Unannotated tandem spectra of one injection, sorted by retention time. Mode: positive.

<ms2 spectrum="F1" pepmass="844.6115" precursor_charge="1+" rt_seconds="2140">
<peak_mz>95.0860 184.0732 185.0772 252.2684 264.2684 282.2789 283.0175 490.4951 502.4966 504.5133 520.5093 659.5894 661.4775</peak_mz>
<RelativeIntensity>0.015 0.534 0.015 0.120 1.000 0.105 0.022 0.023 0.046 0.050 0.094 0.016 0.016</RelativeIntensity>
</ms2>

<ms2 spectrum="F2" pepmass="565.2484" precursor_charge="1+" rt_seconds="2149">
<peak_mz>171.0769 307.1514 335.2774 363.1581 371.1234 377.1697 397.1379 423.4922 424.4863 453.1078 479.3217 505.3075 509.1704 510.2844 535.2521 546.4247 547.4093 548.3746</peak_mz>
<RelativeIntensity>0.014 0.020 0.014 0.035 0.015 0.023 0.014 0.024 0.050 0.063 0.012 0.014 1.000 0.017 0.091 0.088 0.187 0.051</RelativeIntensity>
</ms2>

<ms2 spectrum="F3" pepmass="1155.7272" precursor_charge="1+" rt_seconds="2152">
<peak_mz>774.2723 787.2628 800.7728 811.2397 864.8418 921.7131 943.7123 986.4613 1047.6465 1083.0166 1084.2330 1099.3917 1113.9583 1119.5959 1123.7397 1135.1356 1137.9406 1143.8851</peak_mz>
<RelativeIntensity>0.056 0.047 0.037 0.036 0.080 0.035 0.070 0.046 0.054 0.055 0.036 1.000 0.068 0.123 0.040 0.035 0.106 0.063</RelativeIntensity>
</ms2>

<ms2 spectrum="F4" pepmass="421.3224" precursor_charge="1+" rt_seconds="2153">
<peak_mz>127.1220 128.1705 155.0721 253.1706 267.1944 275.1449 276.2295 277.2472 285.3331 308.2474 319.3334 338.8197 349.2490 361.1791 375.2625 377.1717 403.1734 404.4164</peak_mz>
<RelativeIntensity>0.375 0.347 0.157 0.090 0.132 0.303 0.751 0.485 0.089 0.096 0.096 0.094 0.097 0.237 0.187 0.096 1.000 0.465</RelativeIntensity>
</ms2>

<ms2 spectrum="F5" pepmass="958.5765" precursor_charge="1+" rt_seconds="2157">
<peak_mz>604.3096 659.9375 753.1996 796.5260 805.2797 815.7972 818.3795 837.7256 856.7413 858.6355 873.7053 898.6989 928.3370 929.5946 930.6049 940.3151 941.2618 948.6379</peak_mz>
<RelativeIntensity>0.305 0.179 0.214 0.233 0.182 0.235 0.182 0.206 0.309 0.220 0.439 0.227 0.186 0.244 0.288 1.000 0.597 0.179</RelativeIntensity>
</ms2>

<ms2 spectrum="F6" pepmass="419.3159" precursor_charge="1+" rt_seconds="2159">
<peak_mz>71.0921 85.0922 127.0853 141.1347 148.9801 261.0668 275.0616 289.0714 293.1733 307.2407</peak_mz>
<RelativeIntensity>0.031 0.077 0.414 0.036 0.067 0.063 1.000 0.079 0.182 0.016</RelativeIntensity>
</ms2>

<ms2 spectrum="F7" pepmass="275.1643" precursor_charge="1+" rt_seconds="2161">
<peak_mz>121.1062 205.2082 213.2034 215.0550 242.2168 257.1575 258.2792 264.1784</peak_mz>
<RelativeIntensity>0.346 0.469 0.539 0.811 0.320 0.359 1.000 0.823</RelativeIntensity>
</ms2>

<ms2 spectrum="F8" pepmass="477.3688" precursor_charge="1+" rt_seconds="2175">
<peak_mz>168.9231 291.2086 295.3102 313.0297 352.2156 365.3163 370.0844 383.2925 387.2588 388.3192 404.4901 407.1294 417.0932 419.4238 435.2355 444.0467 459.4253 460.2280</peak_mz>
<RelativeIntensity>0.050 0.073 0.062 0.089 0.058 0.060 0.164 0.099 0.119 0.089 0.055 0.048 0.101 0.095 0.108 0.109 0.585 1.000</RelativeIntensity>
</ms2>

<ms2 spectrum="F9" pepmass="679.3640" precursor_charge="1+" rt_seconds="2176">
<peak_mz>336.0065 339.1604 373.2616 393.2812 415.4276 467.4474 505.4465 555.3818 572.9338 594.0491 595.8702 606.7562 618.9273 620.0858 622.3292 634.9621 660.7493 661.6808</peak_mz>
<RelativeIntensity>0.363 0.736 0.847 0.472 0.384 0.626 0.420 0.534 0.515 1.000 0.631 0.369 0.486 0.634 0.544 0.350 0.798 0.953</RelativeIntensity>
</ms2>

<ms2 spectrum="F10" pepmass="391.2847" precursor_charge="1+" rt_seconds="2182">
<peak_mz>71.1002 113.0759 148.9458 166.9381 251.0065 261.1577 279.0780 355.3691 373.2238</peak_mz>
<RelativeIntensity>0.075 0.281 0.804 0.184 0.014 0.219 1.000 0.010 0.028</RelativeIntensity>
</ms2>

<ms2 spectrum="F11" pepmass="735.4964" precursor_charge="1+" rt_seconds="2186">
<peak_mz>183.9643 243.1754 261.2281 265.1927 299.2039 303.2287 317.2206 321.2961 453.2070 473.3087 475.2304 496.3795 507.4536 581.5042 599.5095 600.5825 716.5172 717.5890</peak_mz>
<RelativeIntensity>0.952 0.198 0.252 0.248 0.361 0.312 0.354 0.197 0.736 0.260 0.607 0.297 0.198 0.363 1.000 0.199 0.342 0.213</RelativeIntensity>
</ms2>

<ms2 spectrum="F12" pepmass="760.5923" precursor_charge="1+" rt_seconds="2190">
<peak_mz>183.9871 184.8854 280.9760 283.0195 431.0767 476.3363 494.4202 496.4137 504.4001 505.1892 522.4077 547.4969 575.5206 619.5490 700.6593 701.5255 742.5383 743.4442</peak_mz>
<RelativeIntensity>1.000 0.024 0.018 0.013 0.014 0.016 0.013 0.015 0.047 0.016 0.327 0.012 0.040 0.114 0.014 0.014 0.155 0.015</RelativeIntensity>
</ms2>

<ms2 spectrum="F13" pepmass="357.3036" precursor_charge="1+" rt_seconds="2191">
<peak_mz>133.1421 177.0844 213.1005 219.2705 227.1634 236.2167 267.9990 269.0002 285.9614 287.1859 295.2685 297.0014 299.1825 314.0844 325.1659 338.3513 339.2769 340.9872</peak_mz>
<RelativeIntensity>0.106 0.111 0.095 0.051 0.054 0.078 0.206 0.545 0.120 0.057 0.054 0.191 0.106 0.090 0.054 0.106 1.000 0.118</RelativeIntensity>
</ms2>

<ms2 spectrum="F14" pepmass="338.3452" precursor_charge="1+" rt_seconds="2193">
<peak_mz>128.0356 135.1071 137.1206 142.1224 149.0650 156.1187 163.0901 170.1043 209.2541 221.1595 226.2466 237.2643 240.1419 268.2231 282.3464 303.2788 320.3354 321.3038</peak_mz>
<RelativeIntensity>0.030 0.022 0.027 0.026 0.029 0.019 0.020 0.022 0.018 0.019 0.019 0.019 0.034 0.029 0.023 0.502 0.049 1.000</RelativeIntensity>
</ms2>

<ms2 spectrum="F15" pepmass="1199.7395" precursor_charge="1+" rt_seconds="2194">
<peak_mz>784.6675 884.6957 885.8711 886.8254 897.3606 1009.7296 1111.4645 1125.3865 1129.3497 1139.7180 1150.6598 1158.5559 1164.0126 1168.7263 1177.2889 1181.8456 1183.0438 1185.3749</peak_mz>
<RelativeIntensity>0.061 0.062 0.178 0.285 0.138 0.064 0.076 0.139 0.185 0.196 0.062 0.089 0.061 0.070 0.078 1.000 0.070 0.246</RelativeIntensity>
</ms2>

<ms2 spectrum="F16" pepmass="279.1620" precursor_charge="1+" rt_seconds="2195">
<peak_mz>97.1014 147.9730 148.9516 166.9702 173.0107 175.1523 179.1930 180.9780 205.0449 219.1170 220.9475 222.1906 223.0655 233.1392 234.1842 238.0715 251.0738 262.1597</peak_mz>
<RelativeIntensity>0.034 0.095 0.238 0.227 0.147 0.044 0.135 0.111 1.000 0.112 0.038 0.074 0.154 0.030 0.074 0.137 0.296 0.106</RelativeIntensity>
</ms2>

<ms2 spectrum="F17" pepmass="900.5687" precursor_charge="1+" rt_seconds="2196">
<peak_mz>91.0532 184.0731 286.9903 315.0374 386.2243 459.1861 463.2205 558.3616 765.2736 815.4779</peak_mz>
<RelativeIntensity>0.038 1.000 0.086 0.036 0.040 0.160 0.145 0.043 0.041 0.263</RelativeIntensity>
</ms2>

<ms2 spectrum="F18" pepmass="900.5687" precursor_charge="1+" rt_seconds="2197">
<peak_mz>287.0034 491.3708 640.5756 715.6699 717.8861 763.4631 780.3757 798.0182 810.2378 813.0554 813.6937 815.5978 826.5151 840.6444 841.7892 868.5063 882.3009 883.1516</peak_mz>
<RelativeIntensity>0.128 0.050 0.071 0.260 0.072 0.055 0.054 0.055 0.064 0.118 0.079 1.000 0.070 0.098 0.102 0.089 0.163 0.205</RelativeIntensity>
</ms2>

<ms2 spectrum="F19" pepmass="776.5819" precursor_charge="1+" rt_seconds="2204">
<peak_mz>184.0081 185.1072 355.3684 457.2243 588.6634 590.3865 591.6326 622.6092 652.5684 670.7604 702.4917 703.6068 717.0236 717.7140 742.7491 758.6000 759.6804 760.5688</peak_mz>
<RelativeIntensity>0.960 0.097 0.026 0.025 0.034 0.031 0.101 0.034 0.029 0.026 0.035 0.032 0.058 0.116 0.038 1.000 0.078 0.057</RelativeIntensity>
</ms2>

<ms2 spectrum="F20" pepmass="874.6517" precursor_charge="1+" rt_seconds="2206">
<peak_mz>184.0240 592.3673 654.5688 667.7965 688.8275 689.6526 750.8029 776.8986 787.4954 788.6326 789.6953 814.4451 815.6764 816.5077 831.4630 842.5580 856.7096 857.6655</peak_mz>
<RelativeIntensity>0.063 0.070 0.062 0.070 0.093 1.000 0.065 0.106 0.126 0.066 0.129 0.176 0.319 0.081 0.077 0.065 0.268 0.097</RelativeIntensity>
</ms2>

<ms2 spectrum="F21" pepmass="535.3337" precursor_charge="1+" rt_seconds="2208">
<peak_mz>367.1458 423.2086 479.2707 535.3332</peak_mz>
<RelativeIntensity>0.115 1.000 0.229 0.022</RelativeIntensity>
</ms2>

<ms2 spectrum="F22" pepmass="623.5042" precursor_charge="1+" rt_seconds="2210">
<peak_mz>321.2556 336.1384 337.2333 339.3215 341.1958 352.2262 361.2978 435.1960 477.4838 506.3311 510.2285 511.2824 549.3080 565.0853 566.3082 567.2775 579.1627 605.3513</peak_mz>
<RelativeIntensity>0.088 0.071 0.643 1.000 0.130 0.050 0.084 0.267 0.094 0.048 0.058 0.122 0.066 0.090 0.115 0.238 0.048 0.072</RelativeIntensity>
</ms2>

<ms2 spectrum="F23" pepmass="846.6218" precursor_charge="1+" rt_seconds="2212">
<peak_mz>184.0925 508.3749 564.4880 569.3838 661.6273 663.4377 704.5601 726.2830 726.9686 759.5085 772.5756 787.4797 803.0425 810.4370 814.7085 816.9691 828.5602 829.7880</peak_mz>
<RelativeIntensity>0.064 0.053 0.086 0.054 0.634 0.095 0.060 0.099 0.090 0.099 0.137 1.000 0.056 0.068 0.056 0.095 0.379 0.182</RelativeIntensity>
</ms2>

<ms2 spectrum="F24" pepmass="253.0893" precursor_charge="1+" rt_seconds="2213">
<peak_mz>103.1208 109.1378 113.1484 135.1578 137.0338 147.1147 151.0933 168.9570 175.0393 177.0157 193.0655 195.0693 197.0510 207.2307 211.0705 225.2172 235.1100 236.2513</peak_mz>
<RelativeIntensity>0.050 0.027 0.049 0.030 0.033 0.081 0.111 0.029 0.201 0.109 0.625 0.764 0.268 0.178 0.936 0.095 1.000 0.088</RelativeIntensity>
</ms2>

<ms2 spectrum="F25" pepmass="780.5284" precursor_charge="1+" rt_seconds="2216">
<peak_mz>184.0524 511.4482 524.5635 562.4635 597.4028 610.0300 626.5323 639.5695 659.5131 693.4304 706.6566 720.4438 721.5537 727.8365 740.8677 752.6345 762.5677 763.5195</peak_mz>
<RelativeIntensity>0.181 0.024 0.026 0.028 0.159 0.024 0.037 0.075 0.024 0.025 0.023 0.123 1.000 0.024 0.023 0.069 0.123 0.026</RelativeIntensity>
</ms2>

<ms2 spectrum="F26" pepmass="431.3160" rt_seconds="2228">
<peak_mz>125.0601 208.8957 210.8205 273.1154 289.2277 312.3481 318.8619 319.8026 320.8570 321.9361 343.0696 375.1483 413.2281 414.2820</peak_mz>
<RelativeIntensity>0.015 0.082 0.056 0.012 0.013 0.029 0.514 0.029 1.000 0.057 0.029 0.035 0.037 0.018</RelativeIntensity>
</ms2>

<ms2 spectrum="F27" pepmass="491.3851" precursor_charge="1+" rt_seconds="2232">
<peak_mz>252.3037 253.2483 277.1727 337.2570 341.1362 361.0442 387.2235 393.1664 428.2958 431.2714 435.1195 445.2938 449.2527 459.2962 463.5302 473.3013 474.4041 477.1948</peak_mz>
<RelativeIntensity>0.275 0.313 0.125 0.084 0.119 0.080 0.106 0.094 0.083 0.795 0.163 0.097 0.106 0.209 0.093 1.000 0.252 0.093</RelativeIntensity>
</ms2>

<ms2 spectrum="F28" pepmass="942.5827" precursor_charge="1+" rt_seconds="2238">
<peak_mz>663.3101 687.3796 701.0750 788.3639 824.5752 855.7518 858.1771 868.3462 869.3210 879.6385 883.8306 887.6384 906.3245 908.3287 924.1318 924.7916 925.7147 926.5933</peak_mz>
<RelativeIntensity>0.490 0.453 0.564 0.583 0.518 0.850 0.449 0.669 0.454 0.432 0.694 0.480 0.617 0.421 0.888 0.712 1.000 0.475</RelativeIntensity>
</ms2>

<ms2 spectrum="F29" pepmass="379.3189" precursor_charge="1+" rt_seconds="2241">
<peak_mz>123.1147 123.8380 193.2196 267.2418 268.1420 287.2020 305.3219 315.2914 319.2661 320.1304 320.9342 335.9875 337.3786 343.1791 347.6761 349.2557 361.2450 362.1416</peak_mz>
<RelativeIntensity>0.046 0.046 0.061 0.064 0.038 0.055 0.035 0.034 0.082 0.258 0.073 0.045 0.056 0.101 0.048 0.080 1.000 0.313</RelativeIntensity>
</ms2>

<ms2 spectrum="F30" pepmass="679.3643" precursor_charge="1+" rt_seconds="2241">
<peak_mz>106.8863 133.0874 182.1554 184.0730 185.0768 186.0772 234.9779 296.1873 319.2540 355.4323 369.3841 601.4547</peak_mz>
<RelativeIntensity>0.029 0.041 0.023 1.000 0.261 0.163 0.024 0.028 0.024 0.029 0.026 0.024</RelativeIntensity>
</ms2>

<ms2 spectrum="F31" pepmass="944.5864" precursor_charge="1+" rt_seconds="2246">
<peak_mz>137.0356 184.0739 270.9135 289.9745 342.9730 464.7199 507.3988 513.8334 599.4865 704.5278 824.4915 825.5016 851.0072</peak_mz>
<RelativeIntensity>0.072 0.123 0.064 0.081 0.071 0.067 0.070 0.086 0.082 0.129 1.000 0.189 0.071</RelativeIntensity>
</ms2>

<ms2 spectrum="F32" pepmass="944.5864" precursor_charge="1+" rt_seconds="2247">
<peak_mz>542.2634 551.6033 588.1724 684.6262 782.6996 783.4795 824.5082 825.6190 846.6824 859.4830 864.5828 884.6044 901.7399 904.4714 924.5435 925.6376 926.5796 928.7982</peak_mz>
<RelativeIntensity>0.077 0.074 0.165 0.134 0.229 0.135 1.000 0.240 0.173 0.082 0.451 0.095 0.133 0.067 0.065 0.221 0.350 0.078</RelativeIntensity>
</ms2>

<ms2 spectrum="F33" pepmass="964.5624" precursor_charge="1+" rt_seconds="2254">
<peak_mz>169.0344 197.0293 203.0391 245.0503 257.0491 263.0615 269.0509 271.0656 281.0499 287.0610 305.0708 347.0811 364.2690 382.2803 427.0362 466.3008 560.4880 866.6067</peak_mz>
<RelativeIntensity>0.149 0.101 0.119 1.000 0.161 0.216 0.102 0.165 0.135 0.353 0.117 0.395 0.467 0.219 0.135 0.190 0.119 0.120</RelativeIntensity>
</ms2>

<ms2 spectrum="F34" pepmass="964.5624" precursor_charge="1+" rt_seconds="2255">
<peak_mz>424.1483 426.9392 526.3967 658.4622 662.4270 704.5020 722.6006 723.5009 802.5659 803.7700 820.6387 824.5419 866.7037 884.5436 885.4795 946.5654 947.5563 964.5764</peak_mz>
<RelativeIntensity>0.013 0.077 0.021 0.017 0.013 0.025 0.083 0.014 0.029 0.012 0.101 0.016 0.117 1.000 0.068 0.052 0.015 0.105</RelativeIntensity>
</ms2>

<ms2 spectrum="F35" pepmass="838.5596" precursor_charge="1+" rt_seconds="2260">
<peak_mz>184.2076 207.8635 509.1809 555.4641 620.3884 631.6694 653.6545 655.6184 700.0251 751.1146 778.4833 779.5883 780.6605 810.9656 820.5938 821.7548 822.4906 838.5498</peak_mz>
<RelativeIntensity>0.063 0.083 0.076 0.083 0.295 0.111 0.093 0.145 0.047 0.047 0.216 0.434 0.060 0.060 0.372 0.093 0.053 1.000</RelativeIntensity>
</ms2>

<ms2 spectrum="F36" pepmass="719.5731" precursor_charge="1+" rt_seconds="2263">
<peak_mz>184.0864 383.2857 463.2650 525.4170 534.9205 542.7483 557.5575 573.5621 575.6007 590.3773 640.0092 659.7440 661.9077 677.0831 683.4601 699.4155 701.4442 704.7562</peak_mz>
<RelativeIntensity>0.356 0.222 0.244 0.137 0.170 0.321 0.227 0.157 0.328 0.139 0.318 0.530 0.480 0.142 0.147 0.215 1.000 0.203</RelativeIntensity>
</ms2>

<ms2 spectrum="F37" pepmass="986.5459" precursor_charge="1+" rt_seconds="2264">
<peak_mz>449.0296 467.0417 704.5428 722.5527 723.5581 866.5960 867.5967 906.5833 986.5444</peak_mz>
<RelativeIntensity>0.007 0.006 0.009 0.101 0.028 0.070 0.022 0.008 1.000</RelativeIntensity>
</ms2>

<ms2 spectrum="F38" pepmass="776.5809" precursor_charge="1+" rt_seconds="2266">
<peak_mz>183.9979 184.8289 512.2283 733.6382 758.6577</peak_mz>
<RelativeIntensity>1.000 0.011 0.016 0.013 0.185</RelativeIntensity>
</ms2>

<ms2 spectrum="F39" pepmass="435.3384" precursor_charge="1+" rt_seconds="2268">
<peak_mz>98.9841 100.9882 149.0224 150.0263 208.9530 210.9497 212.9464 322.9162</peak_mz>
<RelativeIntensity>1.000 0.012 0.024 0.013 0.035 0.159 0.056 0.012</RelativeIntensity>
</ms2>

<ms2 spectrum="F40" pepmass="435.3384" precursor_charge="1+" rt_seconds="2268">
<peak_mz>127.1154 128.0748 141.1476 142.0750 210.8961 276.1945 277.1658 290.1633 291.2294 294.1780 295.1775 308.1204 309.1314 320.8685 322.8842 323.8973 324.8851 417.4363</peak_mz>
<RelativeIntensity>0.079 0.055 0.089 0.072 0.095 0.118 0.073 0.076 0.077 0.048 0.077 0.045 0.052 0.333 1.000 0.081 0.333 0.162</RelativeIntensity>
</ms2>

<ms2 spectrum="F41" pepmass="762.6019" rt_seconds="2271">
<peak_mz>184.0071 185.0166 339.3583 424.3436 480.3569 508.3082 523.4447 524.4796 577.6226 603.6996 619.6140 620.6599 621.6293 664.4568 706.4664 744.6271 745.5977 762.6110</peak_mz>
<RelativeIntensity>0.983 0.089 0.111 0.082 0.119 0.026 0.026 0.025 0.437 0.045 0.027 0.051 0.384 0.028 0.047 1.000 0.070 0.123</RelativeIntensity>
</ms2>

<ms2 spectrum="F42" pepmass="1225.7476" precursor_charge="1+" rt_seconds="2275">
<peak_mz>400.2263 631.6135 681.6074 710.6724 737.1047 869.5901 897.5153 1043.7332 1059.3250 1068.6309 1081.6608 1140.6355 1165.9392 1183.1199 1186.8832 1187.7120 1192.3992 1207.8811</peak_mz>
<RelativeIntensity>0.506 0.535 0.557 0.274 0.492 1.000 0.387 0.346 0.224 0.327 0.222 0.543 0.446 0.232 0.398 0.313 0.236 0.459</RelativeIntensity>
</ms2>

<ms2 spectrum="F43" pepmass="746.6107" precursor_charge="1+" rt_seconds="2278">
<peak_mz>184.0247 267.0353 364.2860 383.2727 436.9690 459.3250 461.4062 463.2195 559.5205 575.2048 605.6235 641.9527 657.7657 685.8408 687.1284 689.6300 704.3008 728.5059</peak_mz>
<RelativeIntensity>1.000 0.108 0.390 0.115 0.163 0.116 0.111 0.145 0.148 0.130 0.122 0.111 0.136 0.122 0.409 0.137 0.151 0.184</RelativeIntensity>
</ms2>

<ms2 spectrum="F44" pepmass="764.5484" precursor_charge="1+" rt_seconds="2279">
<peak_mz>184.0357 185.1151 339.3228 341.2188 435.3154 437.3069 463.2798 579.6858 605.8063 622.3304 623.5730 666.5524 704.0006 705.5099 706.6123 721.5613 746.5652 747.4904</peak_mz>
<RelativeIntensity>0.287 0.052 0.104 0.029 0.077 0.055 0.032 0.068 0.032 0.047 1.000 0.132 0.038 0.083 0.037 0.043 0.428 0.091</RelativeIntensity>
</ms2>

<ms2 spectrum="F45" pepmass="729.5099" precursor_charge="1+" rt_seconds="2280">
<peak_mz>311.3481 339.2266 511.3767 543.8539 605.6061 607.7789 655.6062 658.9854 670.4030 671.4235 685.3527 687.3943 688.5649 693.3474 710.6333 711.5894 714.7604 720.2812</peak_mz>
<RelativeIntensity>0.232 0.531 0.388 0.138 0.290 0.171 0.156 0.179 0.572 0.309 0.153 1.000 0.348 0.168 0.173 0.494 0.141 0.296</RelativeIntensity>
</ms2>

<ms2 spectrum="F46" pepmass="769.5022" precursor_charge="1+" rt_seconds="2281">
<peak_mz>183.9662 311.2847 413.2098 431.1892 432.0846 441.2167 457.2529 459.2112 505.2403 695.5669 710.5684 713.5845 751.5679 752.3741</peak_mz>
<RelativeIntensity>0.019 0.013 0.031 0.917 0.018 0.022 0.014 1.000 0.013 0.029 0.113 0.019 0.219 0.011</RelativeIntensity>
</ms2>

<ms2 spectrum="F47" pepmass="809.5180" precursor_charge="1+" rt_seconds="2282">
<peak_mz>125.0267 128.8510 141.9137 146.9815 184.0731 185.0769 320.3319 382.1614 390.8150 413.1192 477.4622 533.1376 557.5912 591.3151 613.9816 626.5196 644.9413</peak_mz>
<RelativeIntensity>0.029 0.029 0.035 0.158 1.000 0.188 0.032 0.037 0.034 0.034 0.032 0.029 0.051 0.052 0.032 0.120 0.036</RelativeIntensity>
</ms2>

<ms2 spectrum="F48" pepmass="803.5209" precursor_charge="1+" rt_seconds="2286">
<peak_mz>104.1075 124.9997 155.0103 184.0731 185.0766 185.1264 269.2261 293.2258 311.2360 339.2890 385.2743 803.5326</peak_mz>
<RelativeIntensity>0.014 0.027 0.016 1.000 0.114 0.011 0.010 0.017 0.036 0.146 0.059 0.037</RelativeIntensity>
</ms2>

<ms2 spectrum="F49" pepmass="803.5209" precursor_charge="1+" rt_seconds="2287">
<peak_mz>184.0703 243.1214 339.2617 371.1677 385.3641 393.0414 461.3044 465.1480 518.8454 585.5148 613.5208 649.6211 701.6078 714.0493 729.6047 743.4580 760.4258 785.6671</peak_mz>
<RelativeIntensity>0.138 0.126 0.909 0.142 0.282 0.138 0.225 0.319 0.181 0.126 0.126 0.289 0.187 0.143 0.266 0.187 0.253 1.000</RelativeIntensity>
</ms2>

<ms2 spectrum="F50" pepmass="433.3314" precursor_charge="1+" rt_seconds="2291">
<peak_mz>85.0836 99.0939 127.0410 141.0398 148.9302 167.0464 210.9274 275.1094 289.0375 293.1157 307.1584 320.8861 321.9754 322.9469 323.7456</peak_mz>
<RelativeIntensity>0.246 0.103 0.635 0.737 0.062 0.021 0.016 0.885 1.000 0.432 0.298 0.174 0.015 0.142 0.017</RelativeIntensity>
</ms2>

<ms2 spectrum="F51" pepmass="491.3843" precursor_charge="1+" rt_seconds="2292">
<peak_mz>179.0234 261.2690 267.9262 338.3992 377.4375 392.2496 403.2651 414.4891 431.3454 433.2537 435.4434 446.7127 447.3953 449.3983 455.3841 473.4111 474.4108 483.4562</peak_mz>
<RelativeIntensity>0.114 0.194 0.155 0.141 0.202 0.196 0.282 0.255 0.484 0.481 0.224 0.353 0.139 0.220 0.297 1.000 0.374 0.163</RelativeIntensity>
</ms2>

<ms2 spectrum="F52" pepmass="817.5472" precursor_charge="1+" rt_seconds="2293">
<peak_mz>115.8845 116.9849 124.9998 126.9372 127.9072 184.0730 185.0777 219.1724 330.2822 347.7785 360.0224 434.8170 455.3115 479.2213 493.8260 641.7658 680.5854 749.7360</peak_mz>
<RelativeIntensity>0.053 0.080 0.087 0.053 0.068 1.000 0.107 0.140 0.063 0.066 0.062 0.060 0.118 0.071 0.066 0.065 0.070 0.063</RelativeIntensity>
</ms2>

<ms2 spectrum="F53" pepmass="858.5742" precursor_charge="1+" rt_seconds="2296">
<peak_mz>183.9816 503.2208 504.3254 516.5746 518.6773 576.4625 598.6018 673.7517 685.6504 712.3828 717.7146 771.6451 783.1211 798.6313 799.5922 840.4996 841.6523 858.5813</peak_mz>
<RelativeIntensity>1.000 0.074 0.091 0.273 0.076 0.100 0.107 0.199 0.078 0.078 0.082 0.131 0.097 0.221 0.263 0.257 0.251 0.801</RelativeIntensity>
</ms2>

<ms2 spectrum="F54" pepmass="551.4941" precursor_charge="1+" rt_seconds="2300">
<peak_mz>135.1054 136.0709 220.1681 221.1433 237.1922 238.2289 239.2014 240.2278 241.1750 266.2572 294.3557 296.1372 370.1942 397.4489 477.4774 531.5110 533.4433 534.2979</peak_mz>
<RelativeIntensity>0.072 0.075 0.111 0.084 0.290 0.311 0.386 0.209 0.111 0.085 0.126 0.090 0.088 0.100 0.098 0.091 1.000 0.384</RelativeIntensity>
</ms2>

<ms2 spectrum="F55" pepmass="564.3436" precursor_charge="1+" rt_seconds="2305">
<peak_mz>219.0857 260.1132 346.0923 546.4593 547.2802</peak_mz>
<RelativeIntensity>0.099 0.129 1.000 0.014 0.029</RelativeIntensity>
</ms2>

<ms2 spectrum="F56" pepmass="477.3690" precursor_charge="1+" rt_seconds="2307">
<peak_mz>138.1086 211.1234 224.9791 319.1464 338.3361 347.2193 362.3247 389.3303 393.0313 403.2604 418.3264 419.3201 421.2142 422.3113 435.2887 459.1913 460.3462 468.8002</peak_mz>
<RelativeIntensity>0.062 0.107 0.067 0.100 0.110 0.085 0.081 0.130 0.091 0.080 0.087 0.066 0.189 0.060 0.059 1.000 0.875 0.087</RelativeIntensity>
</ms2>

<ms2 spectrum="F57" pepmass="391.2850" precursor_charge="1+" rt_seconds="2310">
<peak_mz>89.0023 148.9379 159.1910 167.0388 251.0912 261.1150 275.2040 279.0993 305.8698 315.3065 321.1195 330.6638 342.3132 349.2586 355.2496 359.0154 373.3305 374.1946</peak_mz>
<RelativeIntensity>0.013 0.646 0.018 0.156 0.023 0.240 0.020 1.000 0.017 0.015 0.036 0.024 0.035 0.019 0.018 0.022 0.264 0.072</RelativeIntensity>
</ms2>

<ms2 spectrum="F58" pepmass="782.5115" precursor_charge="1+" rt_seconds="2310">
<peak_mz>146.9818 184.0731 203.1440 219.1742 234.1855 260.1645 303.1705 346.1760 564.3452 577.5203 599.5013 641.5096 723.4913 782.5002</peak_mz>
<RelativeIntensity>0.068 0.295 0.015 1.000 0.015 0.455 0.220 0.334 0.016 0.023 0.069 0.022 0.023 0.011</RelativeIntensity>
</ms2>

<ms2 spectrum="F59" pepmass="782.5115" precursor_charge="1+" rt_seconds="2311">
<peak_mz>184.0616 219.1806 244.0872 260.1153 303.1416 346.2112 346.8574 444.2074 563.5152 564.3568 565.1666 599.6525 641.5792 723.4691 724.4181 725.3013 739.5160 764.6136</peak_mz>
<RelativeIntensity>0.046 0.076 0.027 0.363 0.073 0.338 0.011 0.010 0.050 1.000 0.014 0.061 0.097 0.632 0.017 0.019 0.050 0.079</RelativeIntensity>
</ms2>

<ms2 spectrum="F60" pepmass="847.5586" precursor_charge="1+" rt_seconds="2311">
<peak_mz>92.0726 149.1161 184.0729 205.1589 208.9047 219.1740 220.1532 280.9722 293.1775 298.9920 311.2564 313.2741 320.8677 549.4868 552.3437 703.4199 749.5459 788.5034</peak_mz>
<RelativeIntensity>0.062 0.061 0.456 0.149 0.058 1.000 0.060 0.230 0.087 0.459 0.225 0.226 0.062 0.195 0.137 0.144 0.150 0.070</RelativeIntensity>
</ms2>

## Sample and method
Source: Homo sapiens
MS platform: LTQ Orbitrap Velos
Study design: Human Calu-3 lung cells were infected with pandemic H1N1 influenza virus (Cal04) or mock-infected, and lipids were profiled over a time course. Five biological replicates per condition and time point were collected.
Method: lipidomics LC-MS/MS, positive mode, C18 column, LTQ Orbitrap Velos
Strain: Calu-3
Treatment: mock infection
Extract: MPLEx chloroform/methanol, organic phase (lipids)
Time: 36 h
Material: cultured lung cells, lipid extract
Data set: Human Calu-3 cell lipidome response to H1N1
